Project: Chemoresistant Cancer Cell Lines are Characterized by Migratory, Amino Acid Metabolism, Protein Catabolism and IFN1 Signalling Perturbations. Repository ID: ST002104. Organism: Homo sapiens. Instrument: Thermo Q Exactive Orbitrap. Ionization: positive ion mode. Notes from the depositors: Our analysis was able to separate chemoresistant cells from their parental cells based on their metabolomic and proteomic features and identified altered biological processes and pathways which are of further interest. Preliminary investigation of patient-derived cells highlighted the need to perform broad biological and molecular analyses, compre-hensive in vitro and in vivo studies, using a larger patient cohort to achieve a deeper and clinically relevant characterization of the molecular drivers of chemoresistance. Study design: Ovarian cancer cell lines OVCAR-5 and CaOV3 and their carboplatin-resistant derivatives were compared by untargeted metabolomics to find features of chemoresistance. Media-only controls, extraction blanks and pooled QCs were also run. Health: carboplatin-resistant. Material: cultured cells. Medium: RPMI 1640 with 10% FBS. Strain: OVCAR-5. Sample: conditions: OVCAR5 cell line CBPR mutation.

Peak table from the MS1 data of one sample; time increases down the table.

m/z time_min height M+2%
396.2492 7.69 8.1e5 -
273.0294 7.71 3.0e6 -
283.1036 7.71 2.8e6 -
363.9601 7.71 1.9e6 -
275.0278 7.71 1.5e6 -
450.8949 7.71 8.6e5 -
347.1411 7.71 7.3e5 -
134.0599 7.72 3.1e6 -
361.9622 7.72 2.3e6 -
305.0856 7.72 1.0e6 -
124.0758 7.72 9.2e5 -
219.0799 7.74 1.5e6 -
170.0573 7.74 1.0e6 -
146.9615 7.74 9.4e5 -
377.1450 7.74 6.8e5 -
85.0276 7.74 6.6e5 -
142.0861 7.74 6.1e5 -
154.0613 7.75 6.7e5 -
129.9580 7.75 5.5e5 -
145.0012 7.77 2.8e6 -
286.1035 7.77 1.1e6 -
449.8485 7.77 5.9e5 -
125.9536 7.78 5.6e5 -
637.3852 7.80 3.5e6 -
732.5520 7.81 8.4e5 -
232.1913 7.81 8.3e5 -
349.2649 7.81 8.2e5 -
169.0689 7.83 1.8e6 -
331.9886 7.83 5.9e5 -
788.6110 7.84 5.9e5 -
279.1590 7.86 8.3e5 -
199.1444 7.86 7.0e5 -
186.0762 7.86 5.7e5 -
351.2504 7.87 8.4e5 -
90.0914 7.87 6.9e5 -
113.0710 7.87 6.1e5 -
178.0860 7.87 5.7e5 -
85.0284 7.89 1.0e6 -
131.9616 7.92 9.3e5 -
146.9646 7.92 9.1e5 -
196.0639 7.92 8.6e5 -
189.1235 7.92 8.2e5 -
332.1215 7.92 6.4e5 -
196.8842 7.93 2.1e6 -
209.1650 7.93 7.1e5 -
233.8906 7.93 7.0e5 -
146.9353 7.93 5.9e5 -
421.0549 7.93 5.9e5 -
102.0550 7.95 1.5e6 -
212.0743 7.95 8.9e5 -
256.2997 7.95 6.4e5 -
144.9983 7.96 2.4e6 -
244.8783 7.96 9.4e5 -
706.2271 7.96 8.2e5 -
145.0068 7.98 1.4e6 -
123.9549 7.98 6.0e5 -
146.9896 7.99 2.2e6 -
104.0707 7.99 1.9e6 -
312.1301 7.99 1.4e6 -
503.7138 7.99 7.9e5 -
158.0812 8.01 1.4e6 -
254.1019 8.01 1.2e6 -
351.2502 8.01 1.1e6 -
490.8758 8.01 6.2e5 -
215.0937 8.01 5.9e5 -
147.0002 8.02 1.5e6 -
151.0616 8.02 1.3e6 -
233.9537 8.02 6.9e5 -
447.8509 8.02 6.2e5 -
145.0015 8.04 3.4e6 -
144.9662 8.04 2.2e6 -
212.8971 8.04 1.3e6 -
286.0170 8.04 1.3e6 -
358.9178 8.04 9.1e5 -
172.1163 8.04 8.9e5 -
340.2170 8.04 8.6e5 -
235.9529 8.04 7.2e5 -
114.0915 8.05 9.3e5 -
523.2229 8.05 8.4e5 -
194.0483 8.05 7.4e5 -
119.0897 8.05 6.9e5 -
222.1231 8.07 1.6e6 -
410.1381 8.09 1.3e6 -
401.9428 8.09 1.0e6 -
160.0967 8.09 8.7e5 -
360.9159 8.09 7.2e5 -
123.0553 8.10 3.1e6 -
151.0967 8.10 5.9e5 -
144.9597 8.12 3.2e6 -
399.9446 8.12 1.2e6 -
419.0571 8.12 8.1e5 -
235.8664 8.12 5.8e5 -
220.0957 8.13 1.1e6 -
572.2273 8.13 8.3e5 -
235.8883 8.13 7.8e5 -
449.8489 8.13 6.6e5 -
256.2995 8.13 6.0e5 -
220.1536 8.15 8.0e5 -
217.0335 8.15 7.2e5 -
288.0149 8.15 5.8e5 -
